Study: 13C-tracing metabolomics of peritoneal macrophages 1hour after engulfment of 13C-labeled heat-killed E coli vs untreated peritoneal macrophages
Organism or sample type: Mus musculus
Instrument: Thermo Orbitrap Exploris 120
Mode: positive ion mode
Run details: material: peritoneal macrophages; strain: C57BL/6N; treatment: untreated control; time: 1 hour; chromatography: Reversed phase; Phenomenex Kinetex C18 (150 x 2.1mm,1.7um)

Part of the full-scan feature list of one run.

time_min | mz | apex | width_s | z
3.91 | 175.012 | 1.5e5 | 4 | -
3.91 | 331.915 | 1.0e5 | 5 | -
3.91 | 103.956 | 9.9e4 | 4 | -
3.91 | 367.336 | 6.2e4 | 7 | -
3.91 | 109.524 | 5.2e5 | 3 | -
3.91 | 169.046 | 9.3e4 | 2 | -
3.91 | 275.938 | 9.1e4 | 5 | -
3.91 | 163.965 | 6.1e4 | 6 | -
3.91 | 227.944 | 4.9e4 | 4 | -
3.92 | 102.092 | 1.1e5 | 2 | -
3.92 | 417.847 | 9.4e4 | 4 | -
3.92 | 135.970 | 9.2e4 | 5 | -
3.92 | 174.999 | 8.3e4 | 3 | -
3.92 | 193.999 | 7.7e4 | 6 | -
3.92 | 237.020 | 7.5e4 | 3 | -
3.92 | 119.957 | 7.0e4 | 6 | -
3.92 | 191.962 | 5.7e4 | 5 | -
3.92 | 143.959 | 1.9e5 | 2 | -
3.92 | 94.547 | 1.4e5 | 5 | -
3.93 | 94.546 | 2.2e5 | 12 | -
3.93 | 120.026 | 1.2e5 | 3 | -
3.93 | 92.504 | 9.5e4 | 5 | -
3.93 | 156.976 | 9.0e4 | 3 | -
3.93 | 224.465 | 7.7e4 | 8 | -
3.93 | 176.953 | 6.2e4 | 3 | -
3.93 | 140.041 | 5.9e4 | 2 | -
3.94 | 105.520 | 1.6e5 | 4 | -
3.94 | 113.967 | 1.2e5 | 5 | -
3.94 | 92.522 | 1.1e5 | 3 | -
3.94 | 233.470 | 7.6e4 | 3 | -
3.94 | 133.033 | 6.4e4 | 3 | -
3.94 | 91.028 | 2.5e5 | 9 | -
3.94 | 174.957 | 1.5e5 | 5 | -
3.94 | 138.495 | 1.2e5 | 5 | -
3.94 | 131.035 | 1.0e5 | 3 | -
3.94 | 114.517 | 9.3e4 | 4 | -
3.95 | 341.924 | 6.4e4 | 2 | -
3.95 | 165.994 | 6.1e4 | 6 | -
3.95 | 203.971 | 5.2e4 | 3 | -
3.95 | 123.049 | 7.4e4 | 2 | -
3.95 | 159.006 | 6.3e4 | 4 | -
3.95 | 237.221 | 5.9e4 | 3 | -
3.96 | 346.009 | 3.5e5 | 13 | -
3.96 | 72.937 | 7.6e4 | 2 | -
3.96 | 110.023 | 5.8e5 | 6 | -
3.96 | 157.994 | 5.5e4 | 2 | -
3.97 | 96.961 | 1.0e5 | 3 | -
3.97 | 80.037 | 6.1e4 | 6 | -
3.97 | 237.020 | 5.3e4 | 2 | -
3.97 | 186.956 | 1.1e6 | 4 | 1
3.97 | 154.986 | 8.9e4 | 5 | -
3.97 | 103.009 | 6.2e4 | 5 | -
3.97 | 102.509 | 5.4e4 | 5 | -
3.97 | 160.964 | 5.0e4 | 3 | -
3.98 | 68.994 | 8.6e5 | 5 | -
3.98 | 114.558 | 7.1e4 | 2 | -
3.98 | 126.987 | 5.4e4 | 9 | -
3.98 | 91.543 | 4.9e4 | 4 | -
3.98 | 171.993 | 6.6e5 | 5 | -
3.98 | 74.060 | 8.8e4 | 4 | -
3.98 | 182.980 | 6.3e4 | 7 | -
3.98 | 119.517 | 5.9e4 | 2 | -
3.99 | 90.507 | 8.5e5 | 4 | -
3.99 | 116.524 | 5.8e5 | 4 | -
3.99 | 110.026 | 7.7e4 | 3 | -
3.99 | 100.112 | 6.5e4 | 5 | -
3.99 | 238.463 | 5.6e4 | 1 | -
3.99 | 154.987 | 1.0e5 | 2 | -
3.99 | 182.981 | 9.6e4 | 3 | -
3.99 | 226.954 | 5.2e4 | 2 | -
3.99 | 168.016 | 5.2e4 | 9 | -
4.00 | 235.000 | 6.2e4 | 16 | -
4.00 | 143.959 | 1.1e5 | 5 | -
4.00 | 131.035 | 7.5e4 | 5 | -
4.01 | 113.519 | 6.5e4 | 4 | -
4.01 | 98.016 | 1.1e5 | 5 | -
4.01 | 69.045 | 6.5e4 | 6 | -
4.01 | 176.972 | 8.9e5 | 5 | -
4.01 | 103.032 | 6.1e4 | 3 | -
4.02 | 77.999 | 8.2e5 | 1 | -
4.02 | 101.012 | 6.0e4 | 1 | -
4.02 | 201.976 | 5.9e4 | 6 | -
4.02 | 144.982 | 1.1e6 | 4 | -
4.03 | 91.028 | 1.8e5 | 2 | -
4.03 | 120.026 | 6.6e4 | 6 | -
4.03 | 158.003 | 9.4e5 | 2 | -
4.03 | 105.520 | 7.1e4 | 4 | -
4.03 | 296.860 | 5.2e4 | 9 | -
4.03 | 177.975 | 5.0e4 | 16 | -
4.04 | 201.008 | 1.3e5 | 16 | -
4.04 | 90.528 | 5.9e4 | 4 | -
4.04 | 238.928 | 4.9e4 | 8 | -
4.05 | 101.012 | 6.3e4 | 2 | -
4.05 | 77.999 | 6.4e5 | 1 | -
4.06 | 156.966 | 3.2e5 | 23 | -
4.06 | 148.977 | 4.2e5 | 9 | -
4.06 | 294.863 | 1.4e5 | 17 | -
4.07 | 158.003 | 8.2e5 | 1 | -
4.07 | 146.961 | 5.1e4 | 14 | -
4.07 | 90.507 | 4.7e5 | 2 | -
4.07 | 204.967 | 2.6e5 | 11 | -
4.07 | 172.996 | 6.1e4 | 7 | -
4.08 | 227.983 | 2.2e5 | 16 | -
4.08 | 217.998 | 1.8e5 | 17 | -
4.08 | 197.992 | 1.2e5 | 15 | -
4.08 | 174.977 | 7.7e4 | 21 | -
4.08 | 113.071 | 5.3e4 | 5 | -
4.08 | 85.076 | 5.1e4 | 4 | -
4.08 | 68.994 | 3.9e5 | 3 | -
4.08 | 149.956 | 6.5e4 | 11 | -
4.09 | 131.974 | 1.2e6 | 6 | -
4.09 | 91.505 | 2.2e5 | 6 | -
4.09 | 217.003 | 7.0e4 | 18 | -
4.09 | 74.531 | 6.0e4 | 5 | -
4.09 | 109.023 | 1.2e6 | 6 | -
4.09 | 120.526 | 5.0e4 | 2 | -
4.10 | 202.078 | 1.2e6 | 5 | -
4.10 | 176.972 | 1.1e6 | 5 | -
4.10 | 303.884 | 1.0e5 | 13 | -
4.10 | 102.553 | 8.1e4 | 6 | -
4.10 | 94.045 | 1.2e6 | 3 | -
4.10 | 159.962 | 1.1e5 | 22 | -
4.10 | 169.998 | 7.6e4 | 19 | -
4.10 | 100.510 | 8.5e5 | 2 | -
4.10 | 111.522 | 4.1e5 | 8 | -
4.10 | 115.964 | 3.8e5 | 3 | -
4.10 | 187.960 | 8.2e4 | 11 | -
4.11 | 130.967 | 4.7e5 | 27 | -
4.11 | 70.013 | 2.2e5 | 4 | -
4.11 | 118.528 | 6.9e5 | 2 | -
4.11 | 184.986 | 5.6e5 | 2 | -
4.11 | 275.889 | 5.2e4 | 11 | -
4.12 | 190.993 | 9.5e4 | 23 | -
4.12 | 119.029 | 7.7e4 | 3 | -
4.12 | 171.993 | 1.1e6 | 7 | -
4.12 | 176.972 | 1.1e6 | 3 | -
4.12 | 68.993 | 3.1e5 | 2 | -
4.12 | 143.959 | 6.7e4 | 11 | -
4.12 | 117.935 | 5.6e4 | 15 | -
4.13 | 94.045 | 1.1e6 | 4 | -
4.13 | 77.999 | 5.5e5 | 2 | -
4.13 | 118.528 | 6.4e5 | 11 | -
4.14 | 94.547 | 6.9e4 | 3 | -
4.14 | 190.004 | 7.6e4 | 15 | -
4.14 | 109.516 | 5.3e4 | 3 | -
4.15 | 115.964 | 3.7e5 | 2 | -
4.15 | 183.988 | 1.7e5 | 10 | -
4.15 | 184.985 | 4.8e5 | 1 | -
4.15 | 119.029 | 6.3e4 | 2 | -
4.16 | 77.999 | 4.4e5 | 5 | -
4.17 | 176.972 | 9.8e5 | 2 | -
4.17 | 184.986 | 4.7e5 | 2 | -
4.17 | 98.514 | 1.2e5 | 3 | -
4.17 | 119.029 | 5.6e4 | 1 | -
4.17 | 68.993 | 3.2e5 | 2 | -
4.17 | 98.016 | 5.7e4 | 4 | -
4.18 | 94.045 | 9.8e5 | 8 | -
4.19 | 68.994 | 2.5e5 | 6 | -
4.19 | 119.029 | 5.9e4 | 2 | -
4.19 | 202.078 | 1.1e6 | 2 | -
4.20 | 184.985 | 3.7e5 | 1 | -
4.20 | 115.964 | 2.9e5 | 11 | -
4.21 | 100.510 | 6.3e5 | 2 | -
4.22 | 176.972 | 8.8e5 | 4 | -
4.22 | 158.003 | 7.2e5 | 8 | -
4.23 | 202.078 | 1.1e6 | 6 | -
4.23 | 97.515 | 8.6e5 | 4 | -
4.24 | 112.018 | 9.8e5 | 5 | -
4.24 | 110.018 | 5.9e4 | 8 | -
4.28 | 83.038 | 1.3e5 | 8 | -
4.29 | 184.986 | 3.2e5 | 8 | -
4.30 | 176.972 | 7.8e5 | 2 | -
4.32 | 202.078 | 1.1e6 | 5 | -
4.34 | 82.022 | 8.0e4 | 23 | -
4.35 | 176.972 | 7.1e5 | 5 | -
4.35 | 158.003 | 6.1e5 | 5 | -
4.40 | 112.520 | 5.2e4 | 3 | -
4.41 | 98.510 | 7.4e4 | 4 | -
4.45 | 186.956 | 7.8e5 | 5 | -
4.49 | 102.034 | 1.1e6 | 6 | -
4.50 | 186.956 | 7.5e5 | 23 | -
4.51 | 82.537 | 1.2e6 | 4 | -
4.51 | 202.078 | 1.1e6 | 11 | -
4.55 | 82.537 | 1.2e6 | 4 | -
4.57 | 176.972 | 5.9e5 | 6 | -
4.61 | 98.514 | 6.2e4 | 3 | -
4.64 | 81.521 | 1.2e6 | 2 | -
4.66 | 83.038 | 1.1e5 | 3 | -
4.67 | 102.034 | 7.4e5 | 2 | -
4.67 | 111.020 | 7.7e5 | 16 | -
4.70 | 102.034 | 7.5e5 | 11 | -
4.73 | 202.078 | 1.1e6 | 12 | -
4.74 | 81.521 | 1.2e6 | 1 | -
4.77 | 81.521 | 1.2e6 | 2 | -
4.81 | 81.521 | 1.1e6 | 3 | -
4.81 | 82.537 | 1.2e6 | 2 | -
4.84 | 82.537 | 1.2e6 | 2 | -
4.87 | 202.078 | 1.1e6 | 4 | -
4.87 | 83.038 | 1.5e5 | 3 | -
4.88 | 186.956 | 6.9e5 | 4 | -
4.90 | 82.537 | 1.2e6 | 2 | -
4.90 | 110.522 | 1.0e5 | 6 | -
4.90 | 81.521 | 1.1e6 | 1 | -
4.92 | 81.521 | 1.1e6 | 2 | -
4.94 | 82.537 | 1.2e6 | 2 | -
4.94 | 110.020 | 1.1e6 | 4 | -
4.94 | 111.020 | 6.0e5 | 2 | -
4.96 | 202.078 | 1.0e6 | 3 | -
4.97 | 82.537 | 1.2e6 | 2 | -
